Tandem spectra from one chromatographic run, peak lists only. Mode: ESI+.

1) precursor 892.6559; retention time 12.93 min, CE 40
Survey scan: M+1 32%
• 89.060:90
• 123.123:71
• 160.855:69
• 203.820:72
• 299.078:83
• 428.801:82
• 673.440:88
• 686.515:87
• 881.994:100
• 890.313:86

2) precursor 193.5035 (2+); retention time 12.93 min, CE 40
• 50.183:10
• 56.852:10
• 58.065:10
• 70.543:9
• 76.458:11
• 84.938:23
• 102.948:64
• 125.964:85
• 135.044:82
• 143.975:49
• 155.974:100
• 215.613:10
• 229.630:12

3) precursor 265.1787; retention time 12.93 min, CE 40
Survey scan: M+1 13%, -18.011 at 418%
• 57.070:100
• 65.963:8
• 142.983:10
• 265.180:76

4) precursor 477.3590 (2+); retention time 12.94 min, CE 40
• 73.029:45
• 81.786:42
• 86.096:44
• 89.060:100
• 94.596:43
• 105.940:47
• 115.112:45
• 121.835:45
• 123.234:47
• 133.085:45
• 265.946:44
• 394.237:41
• 444.675:48
• 454.858:44

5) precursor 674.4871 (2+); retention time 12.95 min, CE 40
• 101.060:33
• 103.075:98
• 107.926:20
• 133.086:82
• 145.122:25
• 147.101:27
• 159.138:100
• 169.332:20
• 184.073:45
• 346.705:21
• 376.551:23
• 419.725:22
• 836.915:25
• 1091.118:25

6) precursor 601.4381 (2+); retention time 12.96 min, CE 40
• 87.044:11
• 89.060:100
• 92.083:9
• 101.060:20
• 101.096:12
• 103.076:38
• 115.112:18
• 133.086:31
• 147.102:12
• 159.138:25
• 173.153:19
• 191.128:10
• 203.164:10
• 250.479:6

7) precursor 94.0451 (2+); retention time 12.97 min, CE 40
• 54.034:4
• 59.521:15
• 68.527:9
• 71.029:100
• 71.530:10
• 72.028:9
• 80.034:42
• 82.537:12
• 100.024:5
• 118.035:4

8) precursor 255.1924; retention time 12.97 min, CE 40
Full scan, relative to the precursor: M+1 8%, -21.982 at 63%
• 109.857:13
• 122.153:13
• 181.112:12
• 212.815:12
• 240.046:12
• 255.192:100

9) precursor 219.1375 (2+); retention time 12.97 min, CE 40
• 51.443:47
• 56.965:100
• 67.201:41
• 69.354:50
• 89.079:45
• 153.938:57
• 165.726:47
• 187.117:47
• 196.122:82
• 237.066:51
• 288.268:50
• 290.918:43
• 314.833:51
• 430.644:51

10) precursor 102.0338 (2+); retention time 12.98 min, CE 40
• 56.965:16
• 59.061:20
• 60.045:100
• 61.040:10
• 61.048:4
• 67.510:5
• 76.515:6
• 88.023:7

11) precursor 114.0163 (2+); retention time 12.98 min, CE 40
• 59.521:10
• 62.024:4
• 68.526:6
• 71.029:100
• 71.529:7
• 74.060:5
• 80.034:42
• 82.537:19
• 90.001:9
• 91.001:8
• 91.542:4
• 99.006:12
• 100.006:6
• 121.966:5

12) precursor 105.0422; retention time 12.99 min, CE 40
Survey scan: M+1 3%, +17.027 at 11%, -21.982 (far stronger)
• 58.065:29
• 60.081:19
• 60.958:10
• 64.016:100
• 105.045:85

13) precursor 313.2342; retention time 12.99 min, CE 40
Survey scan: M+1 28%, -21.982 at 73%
• 67.054:6
• 82.980:6
• 86.097:11
• 125.000:8
• 145.951:8
• 184.073:13
• 206.963:7
• 313.234:100

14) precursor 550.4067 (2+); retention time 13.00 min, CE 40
• 89.060:100
• 131.600:24
• 182.138:27
• 266.729:32
• 598.796:25

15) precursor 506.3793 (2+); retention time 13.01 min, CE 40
• 79.941:8
• 83.085:9
• 89.060:100
• 101.060:10
• 103.076:58
• 115.112:16
• 133.086:13
• 147.101:10
• 159.138:51
• 203.165:15

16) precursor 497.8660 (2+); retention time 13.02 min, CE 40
• 81.836:19
• 89.060:100
• 103.075:37
• 104.301:17
• 147.102:24
• 159.137:26
• 160.058:18
• 196.824:17
• 354.444:20
• 408.732:20
• 444.853:19
• 558.105:18
• 596.108:18
• 686.336:22

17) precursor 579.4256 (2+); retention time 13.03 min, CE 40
• 83.086:8
• 89.060:100
• 101.063:11
• 101.096:8
• 103.075:65
• 133.085:15
• 145.122:8
• 147.101:8
• 155.092:8
• 159.138:16
• 203.165:11
• 246.142:8
• 413.739:9
• 1101.375:9

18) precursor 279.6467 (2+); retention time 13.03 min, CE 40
• 50.189:14
• 56.965:22
• 154.941:25
• 172.952:86
• 190.963:26
• 192.911:50
• 203.920:15
• 210.922:33
• 228.979:32
• 337.204:59
• 399.192:15
• 409.823:17
• 473.198:100
• 474.202:27

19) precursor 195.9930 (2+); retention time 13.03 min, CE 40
• 51.940:36
• 68.943:31
• 84.938:31
• 102.949:46
• 113.964:37
• 125.964:52
• 126.972:46
• 131.974:52
• 143.975:39
• 144.983:29
• 149.962:49
• 155.974:100
• 172.977:35
• 178.991:33

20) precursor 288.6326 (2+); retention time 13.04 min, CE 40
• 62.462:27
• 67.054:33
• 69.091:23
• 81.070:27
• 86.096:32
• 95.086:29
• 124.087:100
• 125.000:33
• 155.001:26
• 271.983:29
• 300.145:28
• 300.466:29
• 316.183:27

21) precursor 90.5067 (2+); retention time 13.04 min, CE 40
• 56.310:100
• 74.834:85
• 77.851:84
• 109.491:78

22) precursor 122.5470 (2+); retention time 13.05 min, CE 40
• 56.965:72
• 58.505:7
• 67.510:30
• 70.013:7
• 76.515:34
• 79.018:73
• 79.520:4
• 85.520:6
• 88.023:100
• 88.525:6
• 90.526:10
• 97.029:9
• 99.531:10

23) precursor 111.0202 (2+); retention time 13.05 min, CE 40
• 57.935:6
• 87.004:59
• 88.004:70
• 89.002:14
• 96.009:24
• 97.010:100
• 98.007:33
• 106.014:12
• 113.963:19
• 115.964:38
• 116.972:7
• 117.959:12
• 131.974:14
• 133.975:15

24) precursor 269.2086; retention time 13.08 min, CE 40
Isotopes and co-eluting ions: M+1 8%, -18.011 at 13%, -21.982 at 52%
• 52.008:21
• 132.039:23
• 196.872:23
• 269.208:100

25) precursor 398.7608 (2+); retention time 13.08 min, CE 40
• 56.965:12
• 57.421:14
• 64.547:12
• 77.083:14
• 86.096:61
• 106.947:13
• 125.000:15
• 201.733:13
• 319.194:21
• 337.207:100
• 356.790:14
• 430.068:14
• 478.327:57
• 519.958:14

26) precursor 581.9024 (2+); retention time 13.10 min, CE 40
• 86.097:17
• 87.044:22
• 89.060:100
• 104.107:40
• 128.613:18
• 133.086:23
• 217.427:18
• 249.315:18
• 283.906:19
• 523.225:22
• 576.702:24
• 640.336:18
• 929.604:22

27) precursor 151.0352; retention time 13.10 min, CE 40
• 78.999:5
• 87.004:4
• 88.004:69
• 97.010:100
• 106.015:15
• 111.020:11
• 115.964:22
• 116.972:11
• 133.974:14
• 138.980:5

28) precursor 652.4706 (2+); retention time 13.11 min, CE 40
• 90.373:17
• 98.735:18
• 101.060:30
• 103.076:86
• 120.899:16
• 133.086:100
• 138.663:17
• 159.138:23
• 191.127:24
• 1079.916:24

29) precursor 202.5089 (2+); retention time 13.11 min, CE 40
• 79.107:42
• 90.143:52
• 125.964:100
• 155.976:49
• 178.992:67
• 242.545:42
• 294.428:53
• 329.800:45
• 359.200:53

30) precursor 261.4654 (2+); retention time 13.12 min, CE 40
• 61.093:89
• 71.533:81
• 72.794:77
• 82.411:73
• 102.326:88
• 155.974:100
• 308.707:82
• 312.577:82
• 345.026:92

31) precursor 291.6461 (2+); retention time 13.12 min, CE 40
• 56.965:42
• 57.070:25
• 67.055:27
• 71.086:28
• 86.097:74
• 104.107:100
• 125.000:28
• 138.530:90
• 157.538:24
• 184.073:76
• 198.967:25
• 240.100:24
• 291.646:49
• 343.195:29

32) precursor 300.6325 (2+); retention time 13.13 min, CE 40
• 56.965:21
• 60.081:20
• 67.054:19
• 81.070:18
• 86.097:100
• 104.107:76
• 125.000:41
• 131.001:21
• 138.530:54
• 140.985:17
• 157.538:17
• 166.543:16
• 184.073:100
• 279.647:37

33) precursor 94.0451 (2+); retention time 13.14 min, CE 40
• 59.521:17
• 68.526:9
• 71.029:100
• 71.530:12
• 72.028:7
• 80.034:43
• 80.535:6
• 82.537:13

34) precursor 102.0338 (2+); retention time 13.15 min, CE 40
• 56.965:16
• 59.061:19
• 60.045:100
• 61.040:10
• 61.048:5
• 67.510:6
• 76.515:9
• 79.018:5
• 88.023:7

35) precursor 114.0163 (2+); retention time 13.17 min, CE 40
• 59.521:9
• 71.029:100
• 71.530:6
• 74.060:5
• 80.034:40
• 82.537:13
• 90.001:9
• 91.001:10
• 99.006:14
• 100.006:10
• 121.966:7
• 123.964:5

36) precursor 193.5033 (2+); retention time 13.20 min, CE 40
• 84.938:20
• 96.938:11
• 102.948:78
• 120.959:18
• 125.964:61
• 135.044:61
• 137.964:10
• 140.952:9
• 143.975:76
• 155.974:100
• 156.976:12
• 178.991:18
• 214.930:9
• 298.872:11

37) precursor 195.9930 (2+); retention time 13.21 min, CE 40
• 51.940:48
• 67.935:38
• 68.943:58
• 72.937:56
• 102.948:66
• 113.963:54
• 119.951:38
• 125.964:89
• 126.972:41
• 143.975:51
• 149.961:70
• 155.974:100
• 167.971:37
• 178.991:55

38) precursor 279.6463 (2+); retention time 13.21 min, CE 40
• 56.965:46
• 67.055:25
• 81.070:31
• 104.108:35
• 104.748:22
• 138.529:100
• 184.072:27
• 186.980:22
• 192.911:36
• 210.921:98
• 256.447:24
• 259.469:22
• 347.848:21
• 364.223:25

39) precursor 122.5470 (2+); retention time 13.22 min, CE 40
• 56.965:71
• 58.505:7
• 67.510:30
• 70.013:7
• 76.515:36
• 79.018:69
• 85.520:5
• 88.023:100
• 88.525:5
• 90.526:9
• 97.029:10
• 99.531:11

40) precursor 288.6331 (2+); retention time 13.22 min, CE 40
• 52.958:23
• 57.119:21
• 59.054:21
• 71.431:21
• 78.435:24
• 86.096:100
• 104.107:32
• 117.904:22
• 124.087:53
• 133.975:21
• 156.077:23
• 184.073:51
• 276.694:28
• 351.856:24

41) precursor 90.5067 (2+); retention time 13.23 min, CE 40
• 50.296:61
• 64.815:50
• 69.984:55
• 74.432:52
• 92.077:100
• 145.490:63
• 151.942:52

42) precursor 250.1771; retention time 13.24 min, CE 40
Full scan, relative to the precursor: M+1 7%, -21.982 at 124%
• 56.802:53
• 61.962:47
• 108.225:45
• 175.891:52
• 250.177:100

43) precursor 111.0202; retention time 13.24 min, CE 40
• 60.954:4
• 72.937:5
• 87.004:56
• 88.004:67
• 96.009:25
• 97.010:100
• 98.007:18
• 106.015:11

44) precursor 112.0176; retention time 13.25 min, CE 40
• 88.004:54
• 89.002:49
• 97.010:100
• 98.007:83
• 107.012:9

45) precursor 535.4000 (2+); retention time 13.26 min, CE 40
• 89.060:100
• 100.834:17
• 103.075:37
• 146.990:18
• 159.137:42
• 229.840:19
• 286.204:18
• 368.025:18
• 441.010:21
• 527.495:24
• 804.079:21

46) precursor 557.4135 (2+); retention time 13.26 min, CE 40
• 89.060:100
• 133.085:38
• 169.929:23
• 173.153:25
• 201.628:24
• 205.725:23
• 273.738:22
• 349.052:24
• 477.469:22
• 520.515:26
• 734.791:24
• 926.319:24
• 965.417:27
• 1062.400:24

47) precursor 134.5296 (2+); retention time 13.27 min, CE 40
• 90.001:66
• 91.001:34
• 99.006:100
• 99.508:9
• 100.006:61
• 101.508:17
• 102.509:14
• 108.011:16
• 109.011:12
• 119.957:14
• 120.965:9
• 121.957:11
• 137.967:16
• 139.967:10

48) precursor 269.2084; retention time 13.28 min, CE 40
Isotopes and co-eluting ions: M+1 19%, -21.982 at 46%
• 51.017:20
• 92.083:53
• 110.896:21
• 224.989:20
• 225.217:20
• 228.055:21
• 269.207:100

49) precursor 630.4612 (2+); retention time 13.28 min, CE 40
• 87.044:8
• 89.060:100
• 101.060:8
• 103.076:11
• 133.086:44
• 137.395:7
• 147.102:11
• 157.297:9
• 173.152:7
• 191.129:8
• 235.604:7
• 414.915:8
• 1052.042:11

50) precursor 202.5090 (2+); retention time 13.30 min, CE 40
• 62.958:46
• 68.471:50
• 86.212:45
• 155.975:100
• 214.382:55
• 248.224:52
• 305.240:60

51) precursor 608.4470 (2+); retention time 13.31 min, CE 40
• 87.044:13
• 89.060:100
• 102.273:8
• 103.075:17
• 111.232:9
• 121.107:9
• 129.560:8
• 133.086:17
• 147.102:12
• 159.138:10
• 221.873:8
• 265.110:9
• 548.134:9
• 912.315:9

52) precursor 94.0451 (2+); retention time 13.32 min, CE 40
• 54.034:4
• 59.521:17
• 68.527:15
• 71.029:100
• 71.530:12
• 72.028:9
• 80.034:41
• 80.535:4
• 82.537:15
• 83.038:3

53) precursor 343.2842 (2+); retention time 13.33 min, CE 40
• 62.583:13
• 72.792:12
• 82.065:20
• 86.097:56
• 90.132:13
• 92.548:12
• 125.000:29
• 147.157:14
• 184.073:100
• 235.265:12
• 264.269:83
• 383.118:13
• 447.859:12

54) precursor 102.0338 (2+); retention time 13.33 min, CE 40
• 56.965:14
• 59.061:17
• 60.045:100
• 61.040:10
• 61.048:6
• 67.510:4
• 76.515:6
• 79.018:3
• 88.023:5

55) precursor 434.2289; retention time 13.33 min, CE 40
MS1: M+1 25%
• 59.031:17
• 61.011:22
• 73.046:4
• 75.026:25
• 77.042:100
• 79.021:38
• 81.000:4
• 86.096:4
• 91.057:67
• 93.037:74
• 95.016:7
• 100.058:8
• 105.073:8
• 411.215:22

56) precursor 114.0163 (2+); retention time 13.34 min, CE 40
• 59.521:9
• 68.527:11
• 71.029:100
• 71.530:7
• 80.034:47
• 82.537:16
• 90.000:13
• 91.001:15
• 99.006:22
• 100.006:20
• 119.957:7
• 121.957:4
• 121.966:10
• 123.964:7

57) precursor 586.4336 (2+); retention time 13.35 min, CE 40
• 89.060:100
• 92.873:9
• 101.060:13
• 103.076:20
• 133.086:22
• 330.911:12
• 388.549:11
• 893.521:11
• 1017.328:12
• 1107.148:12
• 1114.454:11

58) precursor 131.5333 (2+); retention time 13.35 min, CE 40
• 87.004:6
• 88.004:59
• 89.002:15
• 97.010:100
• 97.511:4
• 98.007:28
• 99.512:23
• 100.510:6
• 106.015:15
• 108.517:12
• 115.964:19
• 116.972:8
• 117.959:5
• 133.974:14

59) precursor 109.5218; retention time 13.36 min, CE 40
• 71.940:4
• 72.937:7
• 74.998:12
• 77.998:5
• 84.003:7
• 86.007:7
• 87.004:100
• 96.009:32
• 98.013:3

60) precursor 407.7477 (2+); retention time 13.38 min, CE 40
• 63.590:17
• 69.940:16
• 86.096:100
• 98.427:16
• 125.000:27
• 136.017:16
• 141.897:16
• 163.016:19
• 174.990:24
• 184.073:83
• 189.005:17
• 338.178:16
• 387.256:17
• 478.326:30

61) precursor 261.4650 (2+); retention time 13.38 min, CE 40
• 50.039:51
• 50.588:47
• 51.578:54
• 54.933:49
• 62.510:53
• 68.574:56
• 102.282:56
• 109.845:63
• 118.275:64
• 127.459:52
• 155.974:100

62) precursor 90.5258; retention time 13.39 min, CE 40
• 62.157:100
• 81.704:99

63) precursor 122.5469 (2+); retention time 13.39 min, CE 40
• 56.965:74
• 58.505:7
• 67.510:33
• 70.013:7
• 76.515:36
• 79.018:72
• 85.520:5
• 88.023:100
• 88.525:3
• 90.526:9
• 97.029:9
• 99.531:12

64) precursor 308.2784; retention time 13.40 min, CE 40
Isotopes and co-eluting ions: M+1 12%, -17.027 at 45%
• 56.965:84
• 57.070:73
• 86.096:85
• 89.060:92
• 104.107:65
• 135.969:57
• 184.073:70
• 210.921:100
• 220.887:51
• 220.906:81
• 238.916:85
• 240.098:83

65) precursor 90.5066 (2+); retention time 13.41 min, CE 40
• 72.459:99
• 113.245:84
• 120.631:92
• 167.560:100

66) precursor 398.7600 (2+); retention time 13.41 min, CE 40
• 56.965:69
• 67.112:17
• 86.097:95
• 110.413:17
• 125.000:21
• 127.036:19
• 177.545:20
• 184.073:33
• 305.655:18
• 319.193:66
• 337.204:95
• 355.027:17
• 478.326:100
• 479.325:21

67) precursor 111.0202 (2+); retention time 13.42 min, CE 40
• 87.004:65
• 88.004:70
• 88.503:5
• 89.002:9
• 97.009:100
• 98.007:12
• 99.512:10
• 106.015:11
• 113.963:24
• 115.964:33
• 116.972:10
• 131.974:6
• 133.974:10
• 153.091:5

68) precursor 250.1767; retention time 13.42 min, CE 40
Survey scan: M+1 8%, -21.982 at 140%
• 111.127:50
• 135.972:50
• 210.251:48
• 250.178:100

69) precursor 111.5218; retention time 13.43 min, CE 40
• 57.935:5
• 73.084:5
• 88.004:76
• 89.002:19
• 96.005:5
• 96.983:5
• 97.010:100
• 98.007:49
• 101.969:5
• 106.015:21

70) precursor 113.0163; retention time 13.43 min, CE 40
• 59.931:10
• 89.002:36
• 90.001:19
• 98.007:100
• 99.006:37
• 107.012:11

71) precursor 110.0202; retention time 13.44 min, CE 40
• 72.937:4
• 74.997:11
• 84.003:6
• 87.004:100
• 88.004:18
• 96.009:30
• 97.010:35

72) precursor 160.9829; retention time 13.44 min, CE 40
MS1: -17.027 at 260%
• 53.395:77
• 57.412:87
• 107.961:78
• 111.301:100
• 132.629:89
• 133.213:94
• 138.536:83
• 145.434:94

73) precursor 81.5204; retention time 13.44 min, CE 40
• 52.479:8
• 54.034:100
• 56.877:8
• 60.909:9

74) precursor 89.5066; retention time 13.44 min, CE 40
• 54.896:60
• 57.750:50
• 72.045:78
• 72.081:100
• 85.402:55

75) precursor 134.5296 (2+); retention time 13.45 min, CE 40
• 90.001:53
• 91.001:36
• 99.006:100
• 99.508:8
• 100.006:58
• 101.509:23
• 102.508:15
• 108.011:10
• 110.514:10
• 119.957:20
• 120.965:13
• 121.957:10
• 137.967:15
• 139.967:9

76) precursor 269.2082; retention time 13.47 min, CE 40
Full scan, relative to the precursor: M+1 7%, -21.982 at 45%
• 50.047:12
• 92.084:32
• 171.806:14
• 269.207:100

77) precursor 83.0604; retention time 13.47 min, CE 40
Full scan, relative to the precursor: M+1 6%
• 67.878:15
• 83.060:100

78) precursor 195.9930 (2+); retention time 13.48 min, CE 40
• 51.940:16
• 67.935:15
• 68.943:17
• 72.937:14
• 95.049:100
• 102.948:24
• 121.028:19
• 125.964:26
• 143.975:14
• 149.059:18
• 149.961:23
• 155.974:41
• 167.070:42
• 178.990:19

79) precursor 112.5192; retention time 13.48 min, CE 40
• 59.931:4
• 89.002:54
• 90.001:18
• 98.007:100
• 99.006:7
• 107.012:16

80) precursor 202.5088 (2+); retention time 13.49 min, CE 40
• 50.837:91
• 66.078:89
• 84.390:89
• 221.600:85
• 259.508:100

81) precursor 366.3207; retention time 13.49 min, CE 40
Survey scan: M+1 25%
• 57.070:100
• 59.049:65
• 71.082:57
• 151.084:59

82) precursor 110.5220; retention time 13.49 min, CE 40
• 74.998:5
• 87.004:95
• 88.004:64
• 90.948:4
• 96.009:28
• 97.010:100
• 98.014:4
• 106.015:18

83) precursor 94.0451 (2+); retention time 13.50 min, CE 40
• 54.034:7
• 59.521:20
• 68.526:12
• 71.029:100
• 71.530:16
• 72.028:4
• 80.034:43
• 80.535:8
• 82.537:15

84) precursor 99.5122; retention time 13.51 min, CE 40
• 53.965:39
• 55.054:57
• 57.045:46
• 58.065:46
• 72.044:100
• 83.013:78
• 91.999:42

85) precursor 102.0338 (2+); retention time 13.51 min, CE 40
• 56.965:10
• 59.061:21
• 60.045:100
• 61.040:9
• 61.048:5
• 67.510:4
• 76.515:5
• 79.018:3
• 88.023:5

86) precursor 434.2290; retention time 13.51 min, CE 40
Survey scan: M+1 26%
• 55.054:4
• 59.031:17
• 61.011:21
• 73.047:14
• 75.026:14
• 77.042:100
• 79.021:25
• 91.058:45
• 93.037:62
• 95.016:6
• 100.058:4
• 105.073:11
• 411.212:18
• 434.227:4

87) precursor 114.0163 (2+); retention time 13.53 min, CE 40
• 59.521:11
• 68.526:9
• 71.029:100
• 71.530:8
• 80.034:54
• 82.537:21
• 90.000:22
• 91.001:13
• 91.542:8
• 99.006:27
• 100.006:19
• 121.957:8
• 121.966:14
• 123.964:11

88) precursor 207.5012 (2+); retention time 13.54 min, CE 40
• 56.965:4
• 68.943:9
• 84.960:100
• 92.076:3
• 102.970:18
• 115.964:8
• 120.981:8
• 125.986:4
• 133.975:3
• 143.997:18
• 149.023:7
• 155.975:4
• 162.007:3

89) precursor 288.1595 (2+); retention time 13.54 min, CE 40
• 56.965:36
• 57.070:24
• 86.096:32
• 104.107:59
• 124.086:21
• 125.000:19
• 129.525:21
• 131.002:22
• 138.529:100
• 157.538:52
• 166.543:25
• 184.073:62
• 267.647:22
• 276.651:34

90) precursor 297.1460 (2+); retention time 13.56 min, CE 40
• 55.055:23
• 57.070:100
• 67.055:23
• 71.086:33
• 85.101:28
• 86.096:36
• 95.086:33
• 104.107:25
• 115.964:22
• 233.900:28
• 256.002:35
• 256.025:29
• 258.005:21
• 591.112:21

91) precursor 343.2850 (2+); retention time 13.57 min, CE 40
• 58.598:8
• 60.081:9
• 69.728:8
• 82.065:10
• 86.096:46
• 88.444:9
• 92.569:8
• 96.081:10
• 125.000:34
• 184.073:100
• 264.269:65
• 270.864:9
• 286.205:9
• 640.866:10

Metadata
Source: Canis lupus familiaris
MS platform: Thermo Q Exactive Orbitrap
Material: serum
Sample: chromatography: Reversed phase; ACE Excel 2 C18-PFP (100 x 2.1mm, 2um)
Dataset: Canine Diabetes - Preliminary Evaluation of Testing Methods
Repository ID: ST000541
